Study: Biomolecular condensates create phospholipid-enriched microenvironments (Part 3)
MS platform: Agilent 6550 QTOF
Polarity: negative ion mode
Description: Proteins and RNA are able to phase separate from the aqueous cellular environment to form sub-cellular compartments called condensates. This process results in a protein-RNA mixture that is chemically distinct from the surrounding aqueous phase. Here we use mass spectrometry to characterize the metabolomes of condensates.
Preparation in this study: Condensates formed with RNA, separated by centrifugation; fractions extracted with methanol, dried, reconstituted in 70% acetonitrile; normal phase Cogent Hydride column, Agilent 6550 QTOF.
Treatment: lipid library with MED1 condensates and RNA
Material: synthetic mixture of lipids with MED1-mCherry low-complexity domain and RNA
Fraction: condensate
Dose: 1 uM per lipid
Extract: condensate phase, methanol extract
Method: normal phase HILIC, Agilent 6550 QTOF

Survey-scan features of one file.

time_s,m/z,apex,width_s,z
152,341.007,1.2e4,5,-
152,535.123,1.2e4,5,-
154,213.014,1.6e4,11,-
154,119.035,1.5e4,6,-
155,340.003,2.5e4,31,-
155,469.136,2.3e4,14,-
155,427.030,2.1e4,13,-
156,207.051,2.4e4,11,-
156,505.133,2.3e4,11,-
156,577.106,1.9e4,11,-
157,342.008,3.4e4,15,-
157,184.038,2.3e4,14,-
158,191.020,3.4e4,13,-
158,286.971,2.4e4,10,-
159,154.019,3.3e4,19,-
159,217.030,3.1e4,7,-
159,284.027,2.9e4,4,-
159,436.024,2.5e4,10,-
159,298.913,2.3e4,8,-
160,739.224,3.9e4,6,-
160,135.895,3.7e4,54,-
160,199.012,3.4e4,10,-
160,302.993,3.4e4,8,-
160,665.355,2.0e4,12,-
161,285.003,2.8e4,4,-
161,235.005,2.8e4,32,-
163,213.012,2.1e4,6,-
164,119.035,3.3e4,10,-
164,342.001,3.2e4,5,-
164,146.040,2.3e4,13,-
165,103.004,3.2e4,13,-
165,151.062,3.0e4,14,-
165,919.227,2.8e4,7,-
165,210.974,2.6e4,5,-
166,226.048,3.4e4,10,-
168,233.927,2.1e4,14,-
171,252.015,2.4e4,17,-
173,292.946,2.2e4,11,-
173,292.892,2.2e4,12,-
174,284.025,2.3e4,15,-
175,213.009,2.9e4,19,-
178,100.004,2.4e4,22,-
179,72.993,3.2e4,56,-
180,335.047,2.2e4,6,-
183,346.998,3.3e4,8,-
183,639.085,3.0e4,7,-
189,389.014,2.7e4,41,-
190,118.993,2.9e4,74,-
191,119.035,3.1e4,18,-
192,249.978,2.9e4,77,-
194,290.100,2.5e4,24,-
197,227.202,2.5e4,34,-
197,342.009,2.3e4,8,-
198,170.083,2.4e4,11,-
202,194.992,3.8e4,42,-
204,215.062,2.5e4,5,-
212,335.041,3.1e4,34,-
215,187.072,2.8e4,61,-
245,405.026,3.6e4,22,-
247,72.993,2.6e4,8,-
259,393.012,2.4e4,10,-
264,72.993,2.7e4,13,-
267,195.051,3.8e4,6,-
268,158.106,2.5e4,10,-
271,393.011,2.6e4,11,-
274,118.993,2.6e4,19,-
279,187.073,3.3e4,103,-
288,158.106,2.5e4,19,-
296,232.980,3.6e4,34,-
296,72.993,2.5e4,10,-
299,188.983,3.2e4,166,-
301,393.011,2.5e4,33,-
308,138.980,2.9e4,14,-
319,1034.628,2.6e4,9,-
324,742.538,3.6e4,16,-
324,1006.597,3.1e4,16,-
326,1008.611,2.3e4,8,-
328,716.522,3.3e4,16,-
332,980.582,3.9e4,16,-
336,290.099,3.3e4,145,-
336,445.074,2.5e4,11,-
340,170.991,2.7e4,27,-
348,405.026,3.0e4,46,-
367,256.236,2.6e4,73,-
368,170.083,3.8e4,138,-
376,336.050,2.7e4,10,-
394,256.236,2.5e4,9,-
408,256.236,2.5e4,9,-
411,352.050,2.4e4,13,-
415,607.155,2.4e4,71,-
430,649.118,3.8e4,18,-
430,117.030,3.6e4,13,-
444,147.030,3.2e4,9,-
454,215.067,2.2e4,8,-
457,941.209,3.9e4,66,-
457,551.066,3.3e4,8,-
460,146.010,2.9e4,10,-
462,187.064,3.8e4,17,-
462,161.045,3.0e4,5,-
463,352.051,3.4e4,55,-
463,538.029,2.5e4,4,-
466,522.034,3.7e4,9,-
468,386.033,3.6e4,7,-
470,370.060,2.8e4,46,-
471,187.097,3.7e4,8,-
471,174.938,2.9e4,29,-
471,188.019,2.8e4,12,-
474,135.013,2.5e4,8,-
476,248.083,2.2e4,16,-
478,161.044,2.8e4,8,-
481,163.024,2.3e4,26,-
482,156.030,2.7e4,13,-
482,130.052,2.5e4,9,-
487,72.993,1.7e4,73,-
487,305.996,1.3e4,9,-
488,963.190,1.4e4,12,-
488,191.056,1.1e4,4,-
489,649.116,2.5e4,35,-
490,326.993,1.1e4,10,-
491,71.014,2.6e4,14,-
492,89.024,3.2e4,16,-
492,220.989,1.9e4,74,-
492,249.976,1.6e4,46,-
492,386.976,1.0e4,5,-
493,308.995,3.0e4,13,-
493,264.967,2.9e4,11,-
493,122.976,2.0e4,8,-
493,328.985,1.2e4,7,-
493,177.041,8.7e3,4,-
494,302.998,1.1e4,10,-
495,509.013,1.1e4,33,-
496,136.994,1.4e4,66,-
496,314.927,1.3e4,34,-
497,225.010,1.8e4,32,-
498,60.993,2.3e4,15,-
498,187.097,1.8e4,63,-
498,267.014,1.5e4,69,-
498,220.940,1.3e4,7,-
499,147.030,3.6e4,9,-
499,209.015,2.4e4,8,-
499,357.026,1.9e4,39,-
499,165.021,1.6e4,66,-
499,203.000,1.0e4,33,-
499,372.018,9.6e3,24,-
500,273.087,3.5e4,12,-
500,170.992,2.0e4,76,-
500,434.861,1.6e4,34,-
500,419.034,1.5e4,22,-
500,287.954,1.3e4,13,-
500,352.042,1.2e4,13,-
500,215.067,1.0e4,24,-
500,487.026,9.6e3,12,-
500,272.885,9.4e3,10,-
500,655.420,9.3e3,32,-
501,483.135,2.2e4,11,-
501,204.016,1.7e4,8,-
501,336.898,1.6e4,13,-
501,430.835,1.2e4,4,-
502,356.009,1.5e4,30,-
502,217.046,1.4e4,12,-
502,282.035,1.3e4,28,-
502,345.042,1.2e4,28,-
502,285.004,1.1e4,47,-
502,403.013,1.0e4,25,-
503,146.045,3.1e4,7,-
503,195.906,1.9e4,41,-
503,204.054,1.8e4,8,-
503,250.003,1.8e4,9,-
503,1046.626,1.4e4,13,-
503,289.263,1.3e4,13,-
503,598.802,1.1e4,11,-
504,289.960,2.0e4,10,-
504,112.937,2.0e4,27,-
504,39.004,1.5e4,66,-
505,358.021,9.8e3,17,-
506,207.051,2.4e4,9,-
506,435.082,1.2e4,22,-
506,207.005,9.7e3,29,-
507,276.998,1.4e4,53,-
507,522.810,1.2e4,11,-
507,275.010,9.1e3,12,-
507,1024.643,8.4e3,9,-
507,324.021,8.4e3,14,-
507,305.007,8.4e3,18,-
507,229.001,8.1e3,5,-
507,381.012,7.5e3,15,-
507,1047.629,7.4e3,6,-
507,401.017,7.3e3,15,-
507,599.303,7.2e3,5,-
507,513.017,6.7e3,13,-
507,465.016,6.6e3,15,-
507,507.017,6.5e3,14,-
507,383.016,6.1e3,15,-
507,561.020,6.0e3,6,-
507,557.019,5.9e3,13,-
507,461.012,5.8e3,12,-
507,497.022,5.5e3,13,-
508,270.992,1.2e4,26,-
508,419.028,1.1e4,11,-
508,274.019,9.2e3,12,-
